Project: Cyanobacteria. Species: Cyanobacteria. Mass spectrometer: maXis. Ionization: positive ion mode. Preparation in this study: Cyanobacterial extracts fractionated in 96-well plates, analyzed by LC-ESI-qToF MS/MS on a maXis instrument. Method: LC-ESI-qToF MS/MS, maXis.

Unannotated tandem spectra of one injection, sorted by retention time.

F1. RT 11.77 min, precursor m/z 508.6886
#1 122.090: 292
#2 155.068: 286
#3 171.055: 245
#4 174.051: 258
#5 184.890: 361
#6 242.276: 265
#7 254.275: 313
#8 256.262: 653
#9 265.954: 292
#10 273.095: 286
#11 285.295: 292
#12 287.140: 408
#13 291.116: 429
#14 307.200: 245
#15 326.346: 333
#16 327.216: 299
#17 371.163: 265
#18 410.752: 299
#19 430.382: 299
#20 432.274: 306
#21 435.159: 313
#22 438.231: 279
#23 441.292: 707
#24 441.369: 340
#25 442.290: 286
#26 442.323: 299
#27 452.474: 265
#28 454.779: 245
#29 471.107: 374
#30 505.317: 272
#31 505.543: 252
#32 506.268: 306
#33 506.554: 1000

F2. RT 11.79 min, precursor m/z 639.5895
#1 130.161: 216
#2 157.079: 257
#3 158.960: 222
#4 163.147: 252
#5 175.090: 234
#6 175.153: 205
#7 218.142: 316
#8 226.949: 404
#9 227.948: 211
#10 229.103: 252
#11 233.990: 246
#12 275.161: 205
#13 283.264: 1000
#14 287.145: 234
#15 295.940: 240
#16 296.324: 234
#17 301.208: 222
#18 302.822: 257
#19 303.151: 216
#20 315.140: 216
#21 364.972: 228
#22 430.916: 374
#23 436.930: 222
#24 487.777: 211
#25 500.961: 298
#26 502.936: 228
#27 513.251: 328
#28 567.902: 263
#29 569.313: 895
#30 570.318: 228
#31 570.423: 216
#32 571.312: 240
#33 573.416: 240
#34 637.586: 252

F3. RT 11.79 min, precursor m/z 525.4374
#1 108.081: 149
#2 184.099: 168
#3 184.888: 267
#4 185.885: 168
#5 226.221: 164
#6 226.952: 191
#7 255.176: 168
#8 256.988: 141
#9 269.069: 137
#10 270.321: 153
#11 282.317: 500
#12 299.346: 141
#13 307.180: 202
#14 320.860: 195
#15 322.144: 199
#16 322.972: 141
#17 337.131: 160
#18 341.126: 233
#19 347.161: 137
#20 387.172: 191
#21 455.201: 183
#22 461.241: 149
#23 465.537: 153
#24 483.021: 164
#25 483.348: 282
#26 485.254: 168
#27 490.307: 168
#28 504.570: 195
#29 519.282: 168
#30 522.302: 187
#31 522.595: 950
#32 522.691: 141
#33 523.175: 176
#34 523.283: 305
#35 523.385: 145
#36 523.598: 1000

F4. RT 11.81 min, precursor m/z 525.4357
#1 144.071: 125
#2 165.085: 128
#3 166.091: 134
#4 199.090: 104
#5 226.947: 174
#6 227.207: 136
#7 253.264: 101
#8 254.284: 117
#9 262.098: 123
#10 298.342: 120
#11 305.165: 104
#12 320.872: 106
#13 352.435: 114
#14 361.109: 104
#15 373.195: 106
#16 388.849: 150
#17 424.157: 106
#18 432.355: 117
#19 455.315: 98
#20 456.319: 123
#21 457.331: 106
#22 458.950: 104
#23 477.258: 101
#24 480.502: 104
#25 484.365: 136
#26 506.562: 101
#27 507.418: 106
#28 522.595: 1000
#29 523.290: 106
#30 523.602: 204
#31 523.850: 128
#32 525.441: 139

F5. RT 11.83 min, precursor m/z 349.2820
#1 186.162: 283
#2 191.799: 243
#3 214.968: 260
#4 229.154: 225
#5 279.016: 301
#6 281.201: 202
#7 347.072: 231
#8 347.133: 272
#9 347.174: 1000
#10 347.212: 324
#11 347.256: 173
#12 347.306: 162

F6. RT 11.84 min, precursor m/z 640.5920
#1 106.958: 558
#2 107.965: 365
#3 136.116: 413
#4 158.963: 1000
#5 171.069: 365
#6 203.909: 375
#7 224.161: 404
#8 232.986: 471
#9 265.961: 404
#10 283.268: 971
#11 285.226: 442
#12 288.174: 442
#13 300.966: 413
#14 301.214: 394
#15 301.916: 462
#16 329.240: 500
#17 331.091: 385
#18 337.132: 433
#19 341.203: 510
#20 397.232: 413
#21 419.983: 365
#22 423.182: 356
#23 443.359: 394
#24 446.876: 433
#25 473.279: 365
#26 505.250: 413
#27 554.299: 413
#28 558.237: 394
#29 569.318: 365
#30 573.397: 433
#31 597.317: 365
#32 601.394: 452
#33 617.886: 510
#34 637.377: 385
#35 638.437: 385
#36 640.588: 519

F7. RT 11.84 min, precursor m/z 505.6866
#1 125.092: 460
#2 130.124: 540
#3 135.002: 460
#4 164.923: 430
#5 171.058: 400
#6 211.062: 450
#7 232.980: 430
#8 242.113: 560
#9 254.163: 480
#10 257.264: 960
#11 257.291: 420
#12 265.955: 720
#13 282.317: 490
#14 284.297: 670
#15 302.978: 410
#16 333.194: 470
#17 371.163: 550
#18 371.221: 450
#19 372.168: 480
#20 375.165: 430
#21 376.202: 500
#22 392.263: 400
#23 407.220: 520
#24 411.281: 480
#25 421.213: 550
#26 437.236: 1000
#27 438.236: 740
#28 457.271: 600
#29 457.301: 400
#30 467.802: 460
#31 502.351: 520
#32 502.548: 610
#33 503.186: 430
#34 503.279: 980
#35 503.344: 540
#36 503.538: 460

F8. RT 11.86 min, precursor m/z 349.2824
#1 160.144: 526
#2 233.111: 487
#3 290.244: 500
#4 301.211: 475
#5 301.867: 449
#6 309.209: 513
#7 324.932: 526
#8 332.134: 577
#9 347.128: 1000
#10 347.193: 513
#11 347.255: 936

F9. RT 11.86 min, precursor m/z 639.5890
#1 95.084: 314
#2 109.095: 270
#3 122.092: 307
#4 134.097: 285
#5 191.105: 329
#6 207.006: 321
#7 209.043: 270
#8 226.946: 1000
#9 232.983: 292
#10 255.223: 321
#11 258.096: 277
#12 265.962: 307
#13 283.260: 839
#14 284.265: 329
#15 287.235: 307
#16 335.945: 343
#17 347.164: 299
#18 354.353: 270
#19 362.924: 533
#20 371.159: 292
#21 379.916: 270
#22 401.935: 321
#23 422.879: 285
#24 431.918: 285
#25 501.869: 277
#26 527.864: 401
#27 535.199: 277
#28 569.308: 847
#29 576.392: 350
#30 597.515: 285
#31 598.484: 277
#32 602.863: 343
#33 635.413: 314
#34 636.401: 489
#35 637.368: 292
#36 637.627: 664

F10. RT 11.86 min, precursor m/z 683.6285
#1 122.096: 377
#2 147.117: 377
#3 151.129: 359
#4 158.960: 482
#5 178.154: 333
#6 226.952: 1000
#7 227.089: 403
#8 245.100: 386
#9 263.123: 456
#10 287.309: 333
#11 299.208: 333
#12 331.170: 465
#13 351.381: 403
#14 384.069: 395
#15 430.086: 351
#16 435.226: 342
#17 437.445: 438
#18 447.910: 351
#19 453.322: 403
#20 472.500: 359
#21 492.393: 368
#22 494.599: 342
#23 510.347: 351
#24 525.298: 421
#25 568.722: 333
#26 597.323: 544
#27 597.535: 342
#28 612.979: 386
#29 613.338: 719
#30 620.410: 412
#31 627.299: 333
#32 640.554: 430
#33 646.920: 386
#34 680.464: 447
#35 681.472: 456
#36 681.886: 368

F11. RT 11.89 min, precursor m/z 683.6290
#1 110.034: 705
#2 167.144: 475
#3 189.076: 564
#4 208.216: 654
#5 226.951: 526
#6 227.951: 462
#7 257.125: 590
#8 283.254: 526
#9 294.996: 475
#10 299.070: 590
#11 306.184: 590
#12 311.300: 641
#13 336.924: 487
#14 337.154: 500
#15 379.912: 603
#16 384.019: 487
#17 430.914: 859
#18 469.327: 615
#19 498.124: 500
#20 507.126: 526
#21 545.556: 551
#22 566.898: 538
#23 573.783: 500
#24 599.259: 475
#25 603.602: 475
#26 613.333: 846
#27 613.369: 1000
#28 617.911: 538
#29 664.443: 500
#30 665.526: 500
#31 681.290: 680
#32 681.398: 923
#33 681.460: 808
#34 681.533: 538
#35 681.585: 551
#36 683.628: 487

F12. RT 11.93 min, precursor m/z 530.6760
#1 107.965: 202
#2 158.965: 357
#3 226.949: 1000
#4 229.103: 147
#5 243.116: 193
#6 243.936: 193
#7 252.886: 172
#8 277.174: 160
#9 292.115: 181
#10 294.942: 218
#11 319.133: 160
#12 323.109: 210
#13 351.213: 155
#14 358.187: 168
#15 361.142: 181
#16 362.929: 147
#17 363.156: 160
#18 374.817: 193
#19 394.120: 160
#20 394.282: 239
#21 396.898: 147
#22 400.151: 147
#23 422.162: 210
#24 463.199: 172
#25 513.368: 151
#26 527.302: 395
#27 528.268: 168
#28 528.539: 172

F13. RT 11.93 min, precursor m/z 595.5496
#1 109.101: 519
#2 132.984: 658
#3 155.061: 607
#4 158.969: 620
#5 186.086: 569
#6 226.952: 569
#7 254.290: 595
#8 257.169: 645
#9 267.277: 506
#10 268.299: 519
#11 282.316: 544
#12 283.313: 506
#13 284.292: 532
#14 296.337: 734
#15 325.222: 557
#16 349.188: 696
#17 355.361: 532
#18 362.935: 620
#19 375.199: 645
#20 391.195: 532
#21 391.899: 1000
#22 399.113: 582
#23 420.125: 481
#24 430.918: 493
#25 490.038: 607
#26 506.578: 506
#27 525.281: 848
#28 526.291: 810
#29 538.599: 569
#30 547.264: 544
#31 548.538: 569
#32 550.506: 519
#33 587.899: 607
#34 591.833: 493
#35 593.342: 734
#36 593.419: 595

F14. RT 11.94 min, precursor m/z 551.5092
#1 120.163: 75
#2 155.031: 95
#3 176.136: 95
#4 199.174: 80
#5 202.083: 84
#6 243.942: 87
#7 256.259: 76
#8 257.265: 87
#9 264.930: 76
#10 270.327: 104
#11 271.150: 91
#12 281.307: 91
#13 282.312: 87
#14 287.146: 73
#15 298.341: 87
#16 299.352: 75
#17 309.146: 86
#18 331.152: 75
#19 425.205: 76
#20 427.218: 78
#21 430.411: 104
#22 464.523: 87
#23 465.527: 97
#24 469.930: 73
#25 481.252: 109
#26 482.258: 73
#27 488.348: 98
#28 508.545: 1000
#29 509.273: 82
#30 509.547: 237
#31 510.536: 107
#32 517.845: 75
#33 522.315: 76
#34 547.588: 75
#35 548.413: 80
#36 549.375: 188

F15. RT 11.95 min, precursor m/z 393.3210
#1 121.000: 422
#2 149.023: 319
#3 157.102: 319
#4 158.963: 638
#5 209.101: 388
#6 209.847: 336
#7 226.956: 742
#8 284.302: 500
#9 325.101: 319
#10 326.066: 414
#11 329.294: 543
#12 333.143: 336
#13 344.759: 543
#14 349.262: 380
#15 389.826: 371
#16 391.105: 354
#17 391.204: 1000
#18 391.261: 457

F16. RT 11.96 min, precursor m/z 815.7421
#1 123.093: 554
#2 131.084: 506
#3 150.128: 602
#4 158.959: 711
#5 172.004: 518
#6 208.106: 518
#7 226.961: 482
#8 268.211: 482
#9 270.157: 518
#10 270.976: 470
#11 316.158: 446
#12 331.203: 542
#13 337.132: 446
#14 359.028: 687
#15 385.236: 530
#16 400.215: 566
#17 417.332: 446
#18 421.296: 470
#19 449.285: 566
#20 463.388: 446
#21 472.509: 506
#22 477.109: 578
#23 494.559: 1000
#24 495.563: 470
#25 496.654: 434
#26 498.900: 1000
#27 583.872: 458
#28 612.196: 458
#29 679.555: 518
#30 729.428: 446
#31 732.624: 446
#32 812.632: 783
#33 813.478: 747
#34 813.532: 506
#35 813.639: 530
#36 813.724: 903

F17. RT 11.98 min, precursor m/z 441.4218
#1 122.099: 398
#2 127.038: 500
#3 127.152: 408
#4 129.984: 419
#5 174.945: 541
#6 187.070: 367
#7 226.953: 459
#8 272.921: 449
#9 275.115: 531
#10 302.981: 479
#11 304.973: 398
#12 312.243: 479
#13 315.207: 439
#14 338.163: 367
#15 372.160: 500
#16 375.022: 439
#17 389.179: 490
#18 399.237: 469
#19 406.204: 459
#20 438.241: 663
#21 438.502: 1000
#22 439.234: 398
#23 439.316: 378
#24 439.328: 347
#25 439.509: 572

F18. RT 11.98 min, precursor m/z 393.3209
#1 123.935: 300
#2 125.045: 375
#3 149.023: 425
#4 150.111: 525
#5 172.942: 308
#6 226.948: 1000
#7 284.306: 300
#8 325.071: 367
#9 348.151: 350
#10 390.157: 333
#11 391.112: 292

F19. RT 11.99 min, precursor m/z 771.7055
#1 122.095: 227
#2 155.108: 213
#3 158.961: 280
#4 159.963: 191
#5 185.097: 195
#6 189.163: 200
#7 226.950: 1000
#8 227.960: 213
#9 231.104: 213
#10 265.964: 182
#11 272.195: 231
#12 290.119: 187
#13 293.297: 195
#14 294.944: 195
#15 315.214: 204
#16 317.132: 231
#17 336.223: 222
#18 343.150: 187
#19 408.369: 200
#20 411.116: 182
#21 430.907: 449
#22 455.485: 222
#23 469.917: 244
#24 494.557: 280
#25 497.422: 280
#26 498.901: 556
#27 499.898: 453
#28 566.897: 404
#29 640.892: 276
#30 655.451: 218
#31 705.515: 231
#32 768.514: 244
#33 769.418: 218
#34 769.505: 231
#35 769.566: 271
#36 769.826: 262

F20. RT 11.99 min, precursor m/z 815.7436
#1 136.111: 465
#2 158.963: 1000
#3 197.970: 628
#4 216.069: 581
#5 226.947: 512
#6 257.112: 546
#7 281.114: 895
#8 300.962: 581
#9 321.858: 500
#10 349.169: 604
#11 359.209: 512
#12 362.937: 976
#13 369.195: 500
#14 375.203: 546
#15 447.899: 488
#16 457.858: 581
#17 472.920: 546
#18 472.950: 500
#19 495.555: 500
#20 520.507: 558
#21 542.974: 488
#22 543.990: 488
#23 583.912: 500
#24 585.432: 500
#25 601.593: 477
#26 608.887: 477
#27 610.919: 558
#28 634.887: 523
#29 677.368: 488
#30 745.567: 488
#31 798.886: 500
#32 812.631: 488
#33 813.478: 895
#34 813.529: 790
#35 813.677: 756
#36 813.789: 674

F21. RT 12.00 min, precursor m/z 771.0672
#1 135.114: 78
#2 146.074: 85
#3 158.961: 123
#4 200.947: 71
#5 226.953: 1000
#6 257.093: 78
#7 266.958: 73
#8 297.242: 73
#9 330.255: 71
#10 341.144: 83
#11 362.921: 209
#12 382.203: 73
#13 391.254: 73
#14 430.914: 133
#15 431.250: 73
#16 434.301: 80
#17 434.334: 76
#18 451.265: 67
#19 452.302: 113
#20 455.833: 71
#21 465.300: 85
#22 465.880: 69
#23 471.259: 85
#24 492.932: 67
#25 494.364: 92
#26 494.564: 95
#27 498.901: 151
#28 503.422: 93
#29 515.223: 69
#30 566.889: 203
#31 575.853: 78
#32 585.471: 76
#33 634.876: 144
#34 767.718: 81
#35 768.686: 88
#36 769.478: 107

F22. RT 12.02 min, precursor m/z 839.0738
#1 129.995: 96
#2 158.965: 226
#3 192.900: 109
#4 217.094: 89
#5 219.968: 111
#6 226.871: 87
#7 226.952: 1000
#8 292.949: 87
#9 295.123: 106
#10 302.203: 87
#11 305.286: 136
#12 330.089: 109
#13 339.284: 87
#14 362.926: 125
#15 430.908: 119
#16 431.917: 104
#17 433.253: 94
#18 434.923: 106
#19 449.253: 147
#20 566.885: 226
#21 567.883: 100
#22 617.505: 160
#23 634.869: 189
#24 670.807: 91
#25 702.862: 281
#26 702.964: 89
#27 707.875: 94
#28 718.616: 130
#29 751.138: 91
#30 770.845: 211
#31 771.428: 96
#32 771.486: 270
#33 835.505: 132
#34 835.586: 143
#35 836.188: 96
#36 837.531: 109

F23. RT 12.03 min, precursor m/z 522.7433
#1 94.064: 393
#2 122.097: 511
#3 136.109: 415
#4 142.057: 1000
#5 157.124: 532
#6 158.968: 489
#7 184.891: 457
#8 203.906: 447
#9 226.949: 404
#10 227.198: 436
#11 240.268: 596
#12 251.118: 468
#13 270.313: 532
#14 271.316: 372
#15 280.301: 468
#16 282.320: 425
#17 284.850: 649
#18 303.952: 479
#19 307.061: 404
#20 308.140: 415
#21 320.867: 404
#22 327.243: 383
#23 353.283: 468
#24 367.084: 500
#25 371.155: 404
#26 381.053: 372
#27 385.908: 596
#28 401.112: 425
#29 409.294: 415
#30 454.887: 479
#31 478.257: 372
#32 486.894: 425
#33 492.544: 479
#34 504.306: 393
#35 520.319: 436
#36 520.578: 489

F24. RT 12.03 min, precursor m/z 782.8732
#1 122.092: 47
#2 158.972: 65
#3 163.073: 50
#4 165.130: 50
#5 191.177: 59
#6 225.118: 50
#7 226.953: 118
#8 235.071: 53
#9 259.133: 52
#10 265.981: 60
#11 271.077: 50
#12 278.166: 51
#13 279.193: 60
#14 295.130: 52
#15 325.077: 61
#16 343.220: 49
#17 362.273: 52
#18 378.912: 54
#19 412.941: 50
#20 479.293: 64
#21 494.569: 71
#22 495.330: 76
#23 496.322: 79
#24 515.891: 64
#25 521.211: 52
#26 556.354: 57
#27 607.466: 54
#28 614.340: 60
#29 716.930: 54
#30 718.628: 1000
#31 719.638: 316
#32 720.628: 69
#33 740.605: 117
#34 765.416: 50
#35 780.521: 65
#36 781.302: 51

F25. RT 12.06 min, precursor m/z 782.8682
#1 95.065: 61
#2 104.990: 65
#3 122.096: 119
#4 158.963: 78
#5 173.079: 71
#6 181.051: 141
#7 189.087: 62
#8 217.121: 62
#9 225.077: 61
#10 226.953: 196
#11 272.255: 61
#12 289.176: 70
#13 299.165: 61
#14 311.148: 61
#15 359.229: 75
#16 366.903: 61
#17 376.257: 80
#18 379.921: 62
#19 383.201: 130
#20 453.305: 117
#21 494.597: 62
#22 547.316: 62
#23 609.460: 64
#24 632.926: 74
#25 644.128: 88
#26 646.377: 64
#27 649.958: 77
#28 715.388: 62
#29 718.451: 71
#30 718.635: 1000
#31 719.636: 481
#32 720.637: 81
#33 740.614: 133
#34 779.543: 68
#35 780.519: 78
#36 780.697: 72

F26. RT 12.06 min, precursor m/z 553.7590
#1 107.968: 70
#2 130.120: 69
#3 158.963: 83
#4 159.114: 72
#5 171.064: 77
#6 185.084: 69
#7 226.949: 103
#8 242.287: 70
#9 256.264: 96
#10 287.151: 95
#11 297.178: 69
#12 299.360: 72
#13 307.205: 80
#14 316.269: 90
#15 331.179: 69
#16 341.885: 69
#17 360.218: 85
#18 404.244: 72
#19 419.344: 80
#20 427.196: 93
#21 464.553: 91
#22 466.247: 86
#23 485.304: 77
#24 494.561: 75
#25 506.406: 83
#26 508.547: 1000
#27 508.755: 96
#28 509.397: 70
#29 509.550: 708
#30 510.553: 147
#31 550.635: 235
#32 551.357: 532
#33 551.447: 201
#34 551.582: 98
#35 551.630: 108
#36 551.827: 83

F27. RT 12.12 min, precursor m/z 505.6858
#1 144.137: 171
#2 232.133: 255
#3 256.261: 838
#4 256.898: 204
#5 257.274: 176
#6 257.303: 185
#7 268.301: 292
#8 269.146: 190
#9 273.143: 213
#10 284.292: 1000
#11 304.975: 352
#12 306.900: 185
#13 326.342: 222
#14 331.162: 171
#15 354.359: 185
#16 397.484: 213
#17 424.453: 199
#18 433.246: 264
#19 437.238: 296
#20 438.237: 171
#21 445.391: 204
#22 457.278: 176
#23 457.873: 278
#24 459.203: 190
#25 461.277: 199
#26 470.878: 176
#27 481.821: 190
#28 491.328: 181
#29 502.340: 227
#30 502.438: 176
#31 503.283: 611
#32 503.314: 241
#33 503.356: 213
#34 504.173: 181

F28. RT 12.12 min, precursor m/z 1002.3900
#1 45.044: 66
#2 162.999: 59
#3 165.017: 66
#4 217.102: 60
#5 226.952: 138
#6 265.963: 105
#7 270.306: 57
#8 294.933: 59
#9 296.926: 62
#10 345.035: 60
#11 362.922: 73
#12 392.903: 88
#13 398.913: 60
#14 433.914: 69
#15 435.067: 65
#16 460.850: 62
#17 494.563: 1000
#18 495.565: 121
#19 496.519: 65
#20 496.574: 125
#21 498.903: 86
#22 628.353: 73
#23 630.586: 65
#24 634.864: 99
#25 702.868: 83
#26 718.629: 162
#27 719.683: 60
#28 721.355: 59
#29 726.913: 60
#30 865.504: 194
#31 866.512: 147
#32 867.495: 93
#33 867.708: 89
#34 872.562: 59
#35 929.759: 63
#36 955.480: 70

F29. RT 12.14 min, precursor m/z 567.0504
#1 90.973: 249
#2 109.098: 151
#3 123.081: 182
#4 130.001: 106
#5 158.962: 304
#6 226.951: 553
#7 227.953: 209
#8 254.279: 108
#9 265.965: 241
#10 282.313: 167
#11 283.319: 116
#12 286.314: 106
#13 291.907: 108
#14 294.935: 357
#15 335.259: 106
#16 346.307: 135
#17 362.923: 1000
#18 363.931: 114
#19 399.219: 108
#20 399.275: 108
#21 430.910: 415
#22 432.914: 225
#23 467.533: 116
#24 481.265: 127
#25 499.285: 114
#26 501.136: 116
#27 509.253: 116
#28 510.557: 146
#29 521.567: 111
#30 530.529: 201
#31 534.842: 127
#32 548.331: 124
#33 551.438: 108
#34 564.365: 111
#35 565.326: 214
#36 565.357: 204

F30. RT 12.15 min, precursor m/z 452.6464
#1 134.101: 544
#2 203.905: 506
#3 242.287: 1000
#4 256.295: 582
#5 283.721: 519
#6 314.965: 544
#7 315.103: 468
#8 371.160: 493
#9 387.052: 531
#10 393.219: 557
#11 413.265: 848
#12 414.271: 531
#13 419.251: 468
#14 419.760: 671
#15 420.274: 443
#16 450.372: 468
#17 450.748: 544
